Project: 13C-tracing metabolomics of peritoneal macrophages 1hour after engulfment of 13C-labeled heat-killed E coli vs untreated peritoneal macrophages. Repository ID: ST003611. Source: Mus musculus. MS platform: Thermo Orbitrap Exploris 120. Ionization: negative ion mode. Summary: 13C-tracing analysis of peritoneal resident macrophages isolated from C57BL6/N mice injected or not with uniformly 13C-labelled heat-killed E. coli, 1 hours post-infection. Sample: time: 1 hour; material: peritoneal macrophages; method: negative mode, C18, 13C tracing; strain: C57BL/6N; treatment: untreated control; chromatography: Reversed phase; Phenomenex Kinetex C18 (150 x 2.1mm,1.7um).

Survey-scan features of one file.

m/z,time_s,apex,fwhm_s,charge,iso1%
590.338,179,1.2e5,2,-,-
241.145,179,1.0e5,3,-,-
728.524,179,1.0e5,6,-,-
203.056,179,9.9e4,2,-,-
134.047,179,9.1e4,2,-,-
291.200,179,3.4e5,34,-,-
390.295,179,1.4e5,7,-,-
212.979,179,1.1e5,6,-,-
715.511,179,9.2e4,5,-,-
747.566,179,8.9e4,6,-,-
152.002,179,8.8e4,3,-,-
306.201,180,1.6e5,19,-,-
365.280,180,1.2e5,9,-,-
403.264,180,1.1e5,3,-,-
199.134,180,1.0e5,4,-,-
242.176,180,2.2e5,4,-,-
213.113,180,1.6e5,8,-,-
65.014,180,1.3e5,5,-,-
183.066,180,1.3e5,10,-,-
178.067,180,1.2e5,7,-,-
287.150,180,1.2e5,10,-,-
174.049,180,9.3e4,6,-,-
805.616,180,8.4e4,2,-,-
248.973,180,7.3e4,2,-,-
341.270,180,5.7e5,2,-,-
79.957,180,1.4e5,5,-,-
821.566,180,1.3e5,5,-,-
299.259,180,1.2e5,9,-,-
227.165,180,8.4e4,5,-,-
741.507,181,2.4e5,5,-,-
215.129,181,1.2e5,4,-,-
303.145,181,1.1e5,3,-,-
271.192,181,9.7e4,5,-,-
293.080,181,9.2e4,1,-,-
871.571,181,1.9e5,4,-,-
393.296,181,1.9e5,41,-,-
512.290,181,1.8e5,5,-,-
365.138,181,1.1e5,3,-,-
331.140,181,1.1e5,3,-,-
341.137,181,8.7e4,3,-,-
111.045,181,7.5e4,2,-,-
538.388,181,2.1e5,19,-,-
459.327,181,1.1e5,4,-,-
342.199,181,1.0e5,5,-,-
145.087,181,1.0e5,5,-,-
842.592,181,9.2e4,5,-,-
765.507,181,8.4e4,4,-,-
245.067,181,7.9e4,3,-,-
80.917,182,8.0e5,5,-,-
128.933,182,1.6e5,39,-,-
389.340,182,1.5e5,6,-,-
687.579,182,1.2e5,7,-,-
373.187,182,7.7e4,2,-,-
83.025,182,5.5e5,1,-,-
797.533,182,2.5e5,2,1,35
758.533,182,1.2e5,2,-,-
283.137,182,1.1e5,4,-,-
405.304,182,1.0e5,8,-,-
389.296,182,6.2e5,2,-,-
283.119,182,1.0e5,2,-,-
699.516,182,9.1e4,10,-,-
595.371,182,7.4e4,2,-,-
365.249,183,1.4e5,8,-,-
337.185,183,1.2e5,6,-,-
311.157,183,1.0e5,5,-,-
153.869,183,1.0e5,2,-,-
248.973,183,9.7e4,2,-,-
299.186,183,1.1e5,11,-,-
197.082,183,8.1e4,2,-,-
182.010,183,1.2e5,4,-,-
872.574,183,1.1e5,4,-,-
913.581,184,2.6e5,4,1,47
211.098,184,9.7e4,2,-,-
369.267,184,1.4e5,11,-,-
337.236,184,6.1e5,3,1,26
65.170,184,5.7e5,2,-,-
441.263,184,4.9e5,3,-,-
299.149,184,3.4e5,58,-,-
355.158,184,2.7e5,2,-,-
513.355,184,2.7e5,5,-,-
168.989,184,2.5e5,21,-,-
615.360,184,2.5e5,12,-,-
481.331,184,1.9e5,7,-,-
353.137,184,1.8e5,5,-,-
79.957,184,1.2e5,5,-,-
515.282,184,1.2e5,21,-,-
295.137,184,1.1e5,3,-,-
621.404,184,1.1e5,2,-,-
357.192,184,8.5e4,3,-,-
339.182,184,7.6e4,2,-,-
495.318,184,8.3e5,2,1,34
161.914,184,5.7e5,2,-,-
135.971,184,5.4e5,54,-,-
301.238,184,4.9e5,2,-,-
562.440,184,4.3e5,2,-,-
533.455,184,3.3e5,2,-,-
132.900,184,3.1e5,3,-,-
792.554,184,2.9e5,27,1,64
789.592,184,2.9e5,2,1,52
487.268,184,2.8e5,2,-,-
315.254,184,2.6e5,2,-,-
133.992,184,2.6e5,62,-,-
258.240,184,2.2e5,1,-,-
807.603,184,2.0e5,2,-,-
429.214,184,1.9e5,7,-,-
276.054,184,1.8e5,4,-,-
279.164,184,1.8e5,8,-,-
341.137,184,1.8e5,2,-,-
313.192,184,1.7e5,2,-,-
235.112,184,1.7e5,9,-,-
731.436,184,1.4e5,8,-,-
740.501,184,1.3e5,4,-,-
331.140,184,1.2e5,12,-,-
739.512,184,1.1e5,4,-,-
212.979,184,1.1e5,24,-,-
146.383,184,1.1e5,2,-,-
305.216,184,1.1e5,3,-,-
189.040,184,1.0e5,7,-,-
200.986,184,9.4e4,4,-,-
171.030,184,9.3e4,1,-,-
485.271,185,6.5e5,28,-,-
256.227,185,4.2e5,2,-,-
369.259,185,3.5e5,4,-,-
268.068,185,3.2e5,29,-,-
897.813,185,2.9e5,3,1,74
588.528,185,2.9e5,2,-,-
137.892,185,2.4e5,2,-,-
267.144,185,2.4e5,22,-,-
342.176,185,2.1e5,3,-,-
443.260,185,1.9e5,2,-,-
185.075,185,1.7e5,7,-,-
597.350,185,1.5e5,5,-,-
367.153,185,1.4e5,3,-,-
639.415,185,1.3e5,1,-,-
340.210,185,1.2e5,2,-,-
339.121,185,1.2e5,2,-,-
136.893,185,1.2e5,10,-,-
294.183,185,1.2e5,21,-,-
241.145,185,1.1e5,6,-,-
381.168,185,1.0e5,2,-,-
758.454,185,1.0e5,2,-,-
327.164,185,9.8e4,2,-,-
185.046,185,9.7e4,4,-,-
285.134,185,9.1e4,6,-,-
180.034,185,7.1e5,2,-,-
277.184,185,5.1e5,74,-,-
237.100,185,4.6e5,65,-,-
641.591,185,1.9e5,4,-,-
317.251,185,1.8e5,2,-,-
808.605,185,1.6e5,2,-,-
397.254,185,1.5e5,36,-,-
393.169,185,1.5e5,3,-,-
229.145,185,1.5e5,15,-,-
126.905,185,1.5e5,17,-,-
119.976,185,1.3e5,1,-,-
539.326,185,8.6e4,3,-,-
561.438,185,7.5e5,3,-,-
185.028,185,2.5e5,16,-,-
557.497,185,1.8e5,4,-,-
445.239,185,1.6e5,5,-,-
752.557,185,1.5e5,23,-,-
140.986,185,1.4e5,5,-,-
314.168,185,1.3e5,11,-,-
688.492,185,1.2e5,12,-,-
442.266,185,9.7e4,2,-,-
238.092,185,2.3e5,28,-,-
125.061,185,1.2e5,6,-,-
80.917,186,8.1e5,6,-,-
321.211,186,1.2e5,26,-,-
367.270,186,3.2e5,15,-,-
538.378,186,2.5e5,11,-,-
377.290,186,1.6e5,11,-,-
114.949,186,1.3e5,6,-,-
183.066,186,1.2e5,2,-,-
467.205,186,8.7e4,4,-,-
240.081,186,8.6e4,4,-,-
654.461,186,3.9e5,11,-,-
501.398,186,1.7e5,4,-,-
365.249,186,1.4e5,10,-,-
327.254,186,1.3e5,16,-,-
468.282,186,1.3e5,10,-,-
213.113,186,1.1e5,1,-,-
704.569,186,7.9e5,46,-,-
118.016,186,2.1e5,32,-,-
116.925,186,1.6e5,8,-,-
317.161,186,1.2e5,6,-,-
305.216,186,9.8e4,1,-,-
315.182,186,9.7e4,1,-,-
275.114,186,9.3e4,12,-,-
331.176,186,8.3e4,5,-,-
681.480,187,1.7e5,4,-,-
337.311,187,1.6e5,3,-,-
656.459,187,1.5e5,16,-,-
443.356,187,1.5e5,1,-,-
65.014,187,1.3e5,11,-,-
269.103,187,1.3e5,2,-,-
183.012,187,1.0e5,4,-,-
381.247,187,8.7e4,3,-,-
377.237,187,5.2e5,2,-,-
211.098,187,8.6e4,2,-,-
594.388,187,8.4e4,3,-,-
389.292,187,5.1e5,3,-,-
755.641,187,3.0e5,2,1,54
317.225,187,1.9e5,1,-,-
871.691,187,1.2e5,8,-,-
587.453,187,1.2e5,2,-,-
450.297,187,1.1e5,12,-,-
521.334,187,1.0e5,1,-,-
762.507,187,1.0e5,5,-,-
203.092,187,9.1e4,3,-,-
134.035,187,8.5e4,2,-,-
397.163,187,7.5e4,2,-,-
389.326,188,5.9e5,20,-,-
790.560,188,5.8e5,34,1,47
451.325,188,1.3e5,15,-,-
345.155,188,9.7e4,2,-,-
344.174,188,9.4e4,2,-,-
780.569,188,8.7e4,2,-,-
677.449,188,8.5e4,3,-,-
868.607,188,8.3e4,4,-,-
680.478,188,3.4e5,37,-,-
389.335,188,1.2e5,2,-,-
377.299,188,1.0e5,3,-,-
329.161,188,8.7e4,3,-,-
715.512,188,7.7e4,2,-,-
115.076,188,7.6e4,6,-,-
155.866,188,7.0e4,2,-,-
252.073,188,2.1e5,24,-,-
542.301,188,1.2e5,9,-,-
367.231,188,1.1e5,3,-,-
674.485,188,9.7e4,3,-,-
311.157,188,9.6e4,4,-,-
287.150,188,7.8e4,9,-,-
594.375,188,3.3e5,11,-,-
160.070,188,1.1e5,1,-,-
293.080,188,1.0e5,3,-,-
339.291,188,8.2e4,3,-,-
740.502,188,8.0e4,2,-,-
215.129,188,7.7e4,2,-,-
199.170,189,1.8e5,6,-,-
128.010,189,1.8e5,16,-,-
436.283,189,1.7e5,7,-,-
445.336,189,1.3e5,18,-,-
487.419,189,1.2e5,11,-,-
585.360,189,1.1e5,33,-,-
738.541,189,9.9e4,7,-,-
137.987,189,9.6e4,4,-,-
343.213,189,8.2e4,8,-,-
557.497,189,7.5e4,2,-,-
339.327,189,4.1e5,4,1,34
97.328,189,2.3e5,5,-,-
536.406,189,1.6e5,12,-,-
362.282,189,1.1e5,3,-,-
342.173,189,1.1e5,2,-,-
845.611,189,1.1e5,16,-,-
248.973,189,1.1e5,5,-,-
765.548,189,1.1e5,7,-,-
720.497,189,9.6e4,5,-,-
79.957,189,8.7e4,2,-,-
261.985,189,2.0e5,6,-,-
389.335,189,1.3e5,4,-,-
174.049,189,1.0e5,9,-,-
325.167,189,1.0e5,7,-,-
330.292,189,9.7e4,1,-,-
299.186,189,7.8e4,4,-,-
255.124,189,7.8e4,3,-,-
101.061,189,7.6e4,3,-,-
116.931,190,2.4e5,4,-,-
746.562,190,8.7e4,3,-,-
113.024,190,7.1e4,5,-,-
80.917,190,7.4e5,3,-,-
97.328,190,2.2e5,9,-,-
130.957,190,1.0e5,11,-,-
460.354,190,9.6e4,4,-,-
779.572,190,9.3e4,4,-,-
332.676,190,9.2e4,2,-,-
331.176,190,8.8e4,4,-,-
241.145,190,7.7e4,2,-,-
451.291,190,7.4e4,1,-,-
593.373,190,7.4e5,34,-,-
353.306,190,1.7e5,2,-,-
539.326,190,9.7e4,5,-,-
125.061,190,9.0e4,4,-,-
299.259,190,8.5e4,2,-,-
79.957,191,1.1e5,2,-,-
203.056,191,9.2e4,6,-,-
283.137,191,8.5e4,5,-,-
365.343,191,5.0e5,5,-,-
83.025,191,4.9e5,1,-,-
307.264,191,2.0e5,2,-,-
633.459,191,1.9e5,5,-,-
305.216,191,8.0e4,5,-,-
389.296,191,4.4e5,8,-,-
817.579,191,1.7e5,4,-,-
192.083,191,1.4e5,3,-,-
687.578,191,1.0e5,2,-,-
341.270,191,9.6e4,4,-,-
240.081,191,8.9e4,4,-,-
185.155,191,1.3e5,23,-,-
793.580,191,1.2e5,20,-,-
489.362,191,1.1e5,6,-,-
239.093,191,1.0e5,4,-,-
695.638,191,1.0e5,2,-,-
401.319,191,8.1e4,2,-,-
804.576,191,7.5e4,2,-,-
842.591,191,7.4e4,4,-,-
366.346,192,1.4e5,4,-,-
487.346,192,1.1e5,12,-,-
285.098,192,1.1e5,2,-,-
603.448,192,1.1e5,9,-,-
269.103,192,1.1e5,2,-,-
715.511,192,1.0e5,2,-,-
393.278,192,1.0e5,3,-,-
95.952,192,1.0e5,4,-,-
159.942,192,9.1e4,2,-,-
868.608,192,8.5e4,5,-,-
769.558,192,7.6e4,4,-,-
389.293,192,5.4e5,14,-,-
804.612,192,1.2e5,16,-,-
345.155,192,1.1e5,3,-,-
792.531,192,1.1e5,4,-,-
761.561,192,9.7e4,4,-,-
369.268,192,1.4e5,8,-,-
505.375,192,1.1e5,12,-,-
339.195,192,9.5e4,1,-,-
390.329,192,1.0e5,4,-,-
83.050,192,8.4e4,4,-,-
315.254,192,7.7e4,2,-,-
433.332,193,2.3e5,2,-,-
392.318,193,1.9e5,19,-,-
307.096,193,9.3e4,6,-,-
820.603,193,8.5e4,3,-,-
211.098,193,7.4e4,3,-,-
155.866,193,9.1e4,7,-,-
381.338,193,7.8e4,2,-,-
736.529,193,7.1e4,2,-,-
389.331,193,2.3e5,14,-,-
239.060,193,1.3e5,1,-,-
183.066,193,9.0e4,10,-,-
140.986,193,8.0e4,4,-,-
645.131,194,2.0e5,1,1,56
313.079,194,1.8e5,2,-,-
249.078,194,1.3e5,27,-,-
134.047,194,9.3e4,4,-,-
189.040,194,9.0e4,2,-,-
299.259,194,7.0e4,2,-,-
641.572,194,9.5e4,3,-,-
587.535,194,7.8e4,3,-,-
211.134,194,7.0e4,2,-,-
403.289,194,1.5e5,9,-,-
160.070,194,9.9e4,7,-,-
539.326,194,9.3e4,4,-,-
80.002,194,8.3e4,3,-,-
138.971,194,7.8e4,3,-,-
183.103,194,7.7e4,2,-,-
513.366,194,2.2e5,8,-,-
279.164,194,1.4e5,20,-,-
365.237,194,1.2e5,2,-,-
838.555,194,1.0e5,2,-,-
355.285,194,1.0e5,5,-,-
393.313,194,8.2e4,3,-,-
68.996,195,8.4e5,81,-,-
599.544,195,4.0e5,3,1,33
721.502,195,2.2e5,4,-,-
674.485,195,1.1e5,6,-,-
682.591,195,9.8e4,8,-,-
847.625,195,7.4e4,3,-,-
80.917,195,8.2e5,3,-,-
297.280,195,2.5e5,2,-,-
520.393,195,1.6e5,20,-,-
295.137,195,9.4e4,4,-,-
119.976,195,8.9e4,2,-,-
377.299,195,8.6e4,6,-,-
301.166,195,8.6e4,4,-,-
78.919,195,8.2e5,17,-,-
159.066,195,7.2e5,4,-,-
453.395,195,2.1e5,5,-,-
703.600,195,1.7e5,6,-,-
337.185,195,1.4e5,13,-,-
473.367,195,1.1e5,12,-,-
514.359,195,8.4e4,2,-,-
215.129,195,7.6e4,5,-,-
332.676,195,7.3e4,2,-,-
233.103,195,6.8e4,2,-,-
363.327,195,1.3e5,4,-,-
306.197,195,1.1e5,9,-,-
287.150,195,9.4e4,5,-,-
411.348,195,8.3e4,12,-,-
99.009,195,7.9e4,10,-,-
153.869,196,1.2e5,21,-,-
669.458,196,8.8e4,1,-,-
83.025,196,3.6e5,1,-,-
148.953,196,2.1e5,41,-,-
351.122,196,1.2e5,4,-,-
79.957,196,9.3e4,4,-,-
138.020,196,6.9e4,2,-,-
460.355,196,6.8e4,2,-,-
871.691,196,1.1e5,25,-,-
395.293,196,1.0e5,3,-,-
305.216,196,9.5e4,5,-,-
